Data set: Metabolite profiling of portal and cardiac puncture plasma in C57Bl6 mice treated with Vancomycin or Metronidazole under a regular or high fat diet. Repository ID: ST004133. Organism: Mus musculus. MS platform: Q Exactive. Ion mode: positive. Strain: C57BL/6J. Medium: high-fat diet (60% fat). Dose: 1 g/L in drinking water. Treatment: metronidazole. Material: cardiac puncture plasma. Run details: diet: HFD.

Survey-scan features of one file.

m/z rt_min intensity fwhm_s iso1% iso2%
547.344 1.83 4.1e5 2 - -
337.327 1.83 2.7e5 2 - -
463.250 1.83 2.7e5 2 - -
381.214 1.83 2.6e5 3 - -
302.194 1.83 2.4e5 7 - -
487.287 1.83 2.4e5 3 - -
149.095 1.83 2.3e5 3 - -
198.184 1.83 1.9e6 4 16 -
209.152 1.83 1.5e6 4 15 -
173.131 1.83 7.3e5 3 - -
480.277 1.83 5.5e5 2 - -
371.180 1.83 4.4e5 3 - -
136.021 1.83 4.3e5 3 - -
193.158 1.83 4.2e5 3 - -
163.147 1.83 3.7e5 3 - -
170.153 1.83 2.8e5 2 - -
421.292 1.83 2.7e5 1 - -
269.134 1.84 2.6e6 3 14 -
387.189 1.84 2.3e6 3 20 -
313.198 1.84 2.0e6 6 22 86
373.183 1.84 1.1e6 3 23 -
191.142 1.84 9.0e5 3 - -
331.209 1.84 8.0e5 3 - -
267.157 1.84 7.5e5 9 - -
288.178 1.84 6.3e5 4 - -
273.131 1.84 2.9e5 2 - -
83.085 1.84 2.7e5 1 - -
199.192 1.84 2.5e5 3 - -
175.147 1.84 2.5e5 2 - -
665.239 1.84 2.3e5 2 - -
264.179 1.84 2.4e6 3 15 -
211.132 1.84 1.1e6 7 - -
408.220 1.84 1.0e6 3 13 -
78.802 1.84 8.0e5 3 - -
529.334 1.84 8.0e5 3 37 -
564.370 1.84 3.9e5 2 - -
256.225 1.84 3.8e5 3 - -
235.131 1.84 3.6e5 5 - -
272.220 1.84 3.5e5 4 - -
181.158 1.84 3.1e5 3 - -
279.193 1.84 3.0e5 2 - -
515.318 1.84 2.8e5 3 - -
176.070 1.84 2.4e5 2 - -
394.222 1.84 2.2e5 2 - -
310.308 1.85 4.7e5 3 - -
286.983 1.85 3.7e5 4 - -
143.069 1.85 3.1e5 2 - -
404.215 1.85 3.0e5 2 - -
237.183 1.85 3.0e5 4 - -
296.153 1.85 2.7e5 1 - -
128.106 1.85 2.6e5 3 - -
392.370 1.85 2.4e5 2 - -
231.157 1.85 1.8e6 4 19 -
248.184 1.85 5.1e5 4 - -
420.220 1.85 3.5e5 2 - -
427.229 1.85 2.5e5 1 - -
334.308 1.85 2.3e5 1 - -
283.173 1.85 2.2e5 10 - -
299.183 1.86 1.2e6 9 27 -
478.194 1.86 1.2e6 6 34 -
361.219 1.86 5.6e5 4 - -
216.158 1.86 2.5e5 3 - -
285.121 1.86 2.3e5 2 - -
429.281 1.86 3.5e5 3 - -
494.189 1.86 3.1e5 4 - -
133.100 1.86 3.0e5 2 - -
533.329 1.86 2.9e5 2 - -
218.116 1.86 2.0e5 5 - -
341.191 1.86 2.3e6 3 18 -
197.116 1.86 1.0e6 5 - -
188.127 1.86 9.9e5 5 - -
364.266 1.86 9.0e5 4 14 -
315.178 1.86 8.5e5 5 12 -
394.204 1.86 7.0e5 3 - -
378.354 1.86 5.7e5 3 - -
359.167 1.86 5.7e5 3 - -
129.054 1.86 4.8e5 3 - -
139.111 1.86 4.2e5 6 - -
151.111 1.86 3.9e5 2 - -
198.148 1.86 3.4e5 1 - -
356.130 1.86 3.4e5 3 - -
277.141 1.86 3.3e5 3 - -
265.998 1.86 2.4e5 3 - -
242.137 1.87 9.4e5 5 - -
192.137 1.87 9.0e5 3 - -
256.153 1.87 7.1e5 8 - -
250.163 1.87 6.6e5 2 - -
179.106 1.87 5.0e5 4 - -
255.120 1.87 4.6e5 4 - -
317.193 1.87 4.4e5 3 - -
380.188 1.87 4.3e5 2 - -
251.126 1.87 4.3e5 2 - -
111.043 1.87 4.2e5 3 - -
284.293 1.87 3.3e5 1 - -
214.106 1.87 3.3e5 3 - -
447.292 1.87 3.0e5 2 - -
207.100 1.87 2.4e5 5 - -
452.246 1.87 1.7e5 3 - -
304.209 1.87 9.9e5 3 29 -
442.202 1.87 8.4e5 3 41 -
243.194 1.87 7.1e5 5 - -
157.121 1.87 4.6e5 4 - -
347.313 1.87 3.9e5 3 - -
345.151 1.87 3.9e5 2 - -
75.176 1.87 3.7e5 1 - -
200.163 1.87 3.7e5 3 - -
74.096 1.87 3.4e5 4 - -
541.295 1.87 3.3e5 3 - -
482.194 1.87 2.9e5 3 - -
282.277 1.87 2.8e5 2 - -
391.266 1.87 2.4e5 2 - -
295.188 1.87 2.2e5 1 - -
186.980 1.87 2.0e5 3 - -
374.140 1.88 2.9e6 3 16 -
279.017 1.88 2.4e6 3 - -
364.339 1.88 1.2e6 2 27 -
253.141 1.88 9.9e5 9 11 -
519.313 1.88 4.3e5 2 - -
115.038 1.88 3.4e5 2 - -
237.990 1.88 3.4e5 3 - -
101.059 1.88 2.7e5 1 - -
263.126 1.88 2.5e5 2 - -
196.125 1.88 2.0e5 2 - -
310.059 1.88 1.1e6 3 - -
501.303 1.88 1.1e6 3 29 -
244.153 1.88 8.7e5 5 - -
256.116 1.88 8.3e5 3 - -
205.121 1.88 2.8e5 2 - -
602.203 1.88 2.7e5 3 - -
83.060 1.88 2.7e5 1 - -
311.219 1.88 2.6e5 2 - -
297.131 1.88 2.2e5 2 - -
383.202 1.88 2.1e5 2 - -
141.054 1.89 2.0e6 4 - -
113.059 1.89 1.5e6 5 - -
199.132 1.89 1.3e6 3 - -
350.324 1.89 1.1e6 2 - -
354.334 1.89 1.1e6 3 28 -
190.106 1.89 1.0e6 3 - -
325.115 1.89 9.3e5 6 32 -
267.118 1.89 7.4e5 2 - -
333.297 1.89 6.8e5 2 - -
282.028 1.89 6.2e5 2 - -
237.110 1.89 5.1e5 3 - -
251.162 1.89 5.0e5 3 - -
224.090 1.89 4.8e5 2 - -
220.059 1.89 4.7e5 2 - -
174.083 1.89 3.7e5 2 - -
343.149 1.89 3.6e5 2 - -
217.142 1.89 3.2e5 2 - -
181.121 1.89 2.7e5 4 - -
600.206 1.89 2.6e5 3 - -
492.209 1.89 2.4e5 2 - -
212.148 1.89 2.2e5 5 - -
228.231 1.89 2.2e5 3 - -
385.183 1.89 2.2e5 2 - -
155.106 1.89 1.6e6 8 - -
225.111 1.89 1.5e6 5 - -
137.095 1.89 9.3e5 8 - -
191.163 1.89 7.2e5 3 - -
376.209 1.89 7.0e5 2 32 -
242.145 1.89 6.6e5 3 - -
71.794 1.89 6.5e5 2 - -
483.292 1.89 6.1e5 3 - -
487.287 1.89 5.7e5 3 - -
121.064 1.89 5.3e5 5 - -
165.090 1.89 5.2e5 3 - -
301.162 1.89 4.4e5 6 - -
536.340 1.89 4.0e5 2 - -
440.309 1.89 3.9e5 2 - -
333.188 1.89 3.7e5 2 - -
226.106 1.89 3.0e5 3 - -
455.260 1.89 2.6e5 3 - -
419.261 1.89 2.6e5 2 - -
433.277 1.89 2.3e5 3 - -
160.030 1.89 2.2e5 3 - -
368.313 1.89 2.2e5 2 - -
309.166 1.89 2.0e5 5 - -
272.147 1.89 1.9e5 3 - -
285.167 1.90 2.5e6 3 20 61
352.318 1.90 1.7e6 2 27 -
358.145 1.90 1.4e6 2 8 -
361.173 1.90 1.4e6 5 25 -
347.203 1.90 5.0e5 3 - -
415.266 1.90 4.8e5 3 - -
419.224 1.90 4.2e5 4 - -
71.085 1.90 3.8e5 2 - -
323.083 1.90 3.0e5 2 - -
505.297 1.90 2.9e5 2 - -
431.312 1.90 2.8e5 3 - -
256.261 1.90 2.5e5 2 - -
469.276 1.90 2.3e5 2 - -
299.136 1.90 2.2e5 5 - -
266.231 1.90 2.1e5 1 - -
130.060 1.90 2.1e5 5 - -
343.126 1.90 1.8e5 2 - -
158.153 1.90 2.1e6 2 - -
336.308 1.90 2.0e6 2 24 -
249.204 1.90 1.3e6 2 - -
319.282 1.90 1.2e6 2 22 -
100.075 1.90 7.9e5 3 - -
445.240 1.90 6.5e5 4 - -
261.204 1.90 6.0e5 3 - -
427.229 1.90 5.1e5 3 - -
258.205 1.90 4.8e5 4 - -
303.178 1.90 4.6e5 5 - -
170.116 1.90 4.0e5 3 - -
366.209 1.90 2.5e5 2 - -
70.010 1.90 2.3e5 1 - -
627.239 1.90 2.0e5 3 - -
318.225 1.90 2.3e6 2 17 -
232.153 1.90 2.1e6 2 - -
295.149 1.90 1.3e6 2 - -
313.160 1.90 1.1e6 3 - -
401.250 1.90 7.6e5 2 - -
359.203 1.90 7.0e5 4 - -
473.271 1.90 6.4e5 3 - -
149.059 1.90 6.4e5 4 - -
441.245 1.90 5.8e5 3 - -
631.271 1.90 5.5e5 2 - -
127.111 1.90 5.4e5 2 - -
393.162 1.90 4.0e5 2 - -
180.068 1.90 2.9e5 1 - -
229.106 1.90 2.6e5 3 - -
317.157 1.90 2.2e5 3 - -
371.121 1.90 2.2e5 2 - -
209.077 1.91 1.9e6 2 5 -
172.132 1.91 1.0e6 5 - -
118.064 1.91 8.7e5 5 - -
459.256 1.91 6.9e5 5 - -
346.166 1.91 6.8e5 2 - -
79.054 1.91 5.5e5 3 - -
297.203 1.91 5.3e5 3 - -
211.095 1.91 5.2e5 3 - -
228.122 1.91 5.1e5 3 - -
431.224 1.91 5.1e5 3 - -
403.193 1.91 3.1e5 2 - -
345.224 1.91 3.0e5 3 - -
95.085 1.91 2.2e6 2 - -
105.069 1.91 1.1e6 3 - -
81.069 1.91 1.1e6 3 - -
237.147 1.91 1.1e6 3 - -
125.059 1.91 9.5e5 2 - -
387.235 1.91 6.1e5 2 - -
133.064 1.91 6.0e5 2 - -
413.214 1.91 5.4e5 2 - -
274.164 1.91 5.0e5 6 - -
345.188 1.91 4.4e5 2 - -
97.064 1.91 4.3e5 3 - -
373.219 1.91 3.6e5 3 - -
331.172 1.91 2.7e5 3 - -
330.261 1.91 2.6e5 2 - -
399.198 1.91 2.4e5 4 - -
154.093 1.91 1.7e5 5 - -
255.111 1.92 2.1e6 2 - -
283.188 1.92 1.6e6 2 17 -
195.101 1.92 1.3e6 5 - -
248.147 1.92 1.2e6 3 - -
336.323 1.92 1.2e6 3 30 -
257.137 1.92 1.0e6 5 - -
177.090 1.92 9.1e5 6 - -
422.381 1.92 7.1e5 2 - -
185.116 1.92 5.5e5 5 - -
233.173 1.92 5.4e5 2 - -
166.085 1.92 5.3e5 2 - -
191.106 1.92 4.6e5 5 - -
210.111 1.92 4.1e5 2 - -
149.095 1.92 3.2e5 5 - -
731.520 1.92 3.0e5 2 - -
448.230 1.92 3.0e5 3 - -
344.130 1.92 2.6e5 2 - -
436.397 1.92 2.6e5 2 - -
155.069 1.92 2.3e6 5 12 -
294.189 1.92 1.6e6 2 - -
139.075 1.92 1.2e6 4 - -
183.101 1.92 1.2e6 6 - -
394.349 1.92 1.2e6 2 26 -
408.365 1.92 9.7e5 2 22 -
247.189 1.92 8.4e5 2 - -
386.140 1.92 5.8e5 3 - -
219.121 1.92 5.8e5 4 - -
299.145 1.92 5.3e5 2 - -
127.075 1.92 5.0e5 6 - -
235.152 1.92 3.8e5 2 - -
347.157 1.92 3.3e5 2 - -
512.199 1.92 3.0e5 2 - -
377.323 1.92 2.7e5 2 - -
229.178 1.92 2.7e5 2 - -
259.166 1.92 2.5e5 1 - -
109.064 1.92 2.5e5 6 - -
343.185 1.92 2.5e5 2 - -
183.137 1.92 2.4e5 2 - -
615.427 1.93 2.6e6 2 37 9
253.118 1.93 2.2e6 2 13 -
289.162 1.93 2.1e6 3 16 -
389.151 1.93 1.9e6 2 20 19
137.059 1.93 1.9e6 3 - -
269.173 1.93 1.7e6 3 20 -
234.132 1.93 1.6e6 2 - -
153.090 1.93 1.5e6 8 - -
380.334 1.93 1.3e6 2 29 -
424.360 1.93 9.1e5 2 27 -
280.173 1.93 8.7e5 2 - -
784.659 1.93 8.7e5 2 53 -
438.376 1.93 8.5e5 2 - -
738.527 1.93 8.4e5 2 45 -
510.202 1.93 6.0e5 2 - -
708.445 1.93 5.8e5 2 51 -
306.188 1.93 5.6e5 2 - -
344.093 1.93 4.8e5 2 - -
645.286 1.93 4.7e5 2 - -
756.627 1.93 4.5e5 2 - -
328.318 1.93 4.5e5 2 - -
215.163 1.93 4.0e5 3 - -
783.584 1.93 3.9e5 2 - -
300.287 1.93 3.8e5 2 - -
205.106 1.93 3.7e5 2 - -
181.085 1.93 3.6e5 4 - -
111.080 1.93 3.5e5 1 - -
734.571 1.93 3.0e5 2 - -
377.167 1.93 2.8e5 2 - -
766.557 1.93 2.8e5 1 - -
298.272 1.93 2.7e5 2 - -
195.137 1.93 2.5e5 3 - -
254.145 1.93 2.5e5 2 - -
316.246 1.93 2.3e5 2 - -
502.370 1.93 2.1e5 2 - -
244.189 1.93 2.9e6 2 14 -
243.121 1.93 2.0e6 4 14 -
755.553 1.93 1.8e6 2 36 15
559.170 1.93 1.6e6 2 27 -
256.225 1.93 1.3e6 2 - -
211.168 1.93 1.3e6 2 24 -
700.566 1.93 1.2e6 2 48 -
242.210 1.93 1.1e6 3 16 -
193.158 1.93 1.0e6 2 - -
76.271 1.93 9.4e5 2 - -
508.204 1.93 9.0e5 3 - -
163.132 1.93 8.2e5 154 - -
167.069 1.93 7.3e5 6 - -
452.391 1.93 6.0e5 2 - -
782.643 1.93 5.5e5 1 52 -
363.308 1.93 4.4e5 2 - -
345.142 1.93 3.7e5 2 - -
212.090 1.93 3.5e5 2 - -
198.075 1.93 3.5e5 2 - -
285.130 1.93 3.5e5 2 - -
360.161 1.93 3.3e5 1 - -
212.163 1.93 3.1e5 3 - -
458.344 1.93 3.1e5 2 - -
348.222 1.93 3.0e5 2 - -
179.142 1.93 2.9e5 2 - -
716.560 1.93 2.9e5 1 - -
335.219 1.93 2.7e5 2 - -
152.070 1.93 2.6e5 3 - -
417.182 1.93 2.5e5 3 - -
183.077 1.93 2.5e5 2 - -
254.210 1.93 2.5e5 2 - -
718.576 1.93 2.4e5 2 - -
613.260 1.93 2.3e5 3 - -
252.142 1.93 2.3e5 1 - -
390.135 1.93 2.2e5 2 - -
352.303 1.93 2.0e5 1 - -
210.119 1.93 2.0e5 1 - -
278.158 1.93 1.9e5 4 - -
394.219 1.94 2.6e6 3 20 -
301.116 1.94 2.5e6 3 17 -
333.142 1.94 2.1e6 2 20 -
263.147 1.94 1.9e6 3 13 -
76.272 1.94 1.8e6 2 - -
668.453 1.94 1.3e6 2 29 -
416.201 1.94 1.0e6 2 - -
342.064 1.94 9.7e5 2 - -
173.116 1.94 9.1e5 9 - -
181.025 1.94 8.4e5 3 - -
361.137 1.94 8.3e5 2 30 -
370.059 1.94 6.8e5 2 - -
198.052 1.94 6.3e5 3 - -
76.384 1.94 6.3e5 2 - -
175.147 1.94 6.2e5 2 - -
302.230 1.94 6.1e5 3 - -
326.303 1.94 5.5e5 2 - -
288.215 1.94 5.3e5 3 - -
462.264 1.94 5.1e5 2 - -
436.230 1.94 5.1e5 2 - -
482.402 1.94 4.5e5 2 - -
399.175 1.94 4.5e5 2 - -
468.387 1.94 4.0e5 2 - -
418.198 1.94 3.9e5 2 - -
511.346 1.94 3.9e5 2 - -
683.127 1.94 3.7e5 4 - -
249.132 1.94 3.6e5 2 - -
359.121 1.94 3.3e5 2 - -
154.085 1.94 3.1e5 2 - -
673.280 1.94 3.1e5 2 - -
466.407 1.94 3.0e5 2 - -
496.418 1.94 3.0e5 2 - -
76.382 1.94 2.8e5 2 - -
242.173 1.94 2.6e5 3 - -
186.148 1.94 2.4e5 4 - -
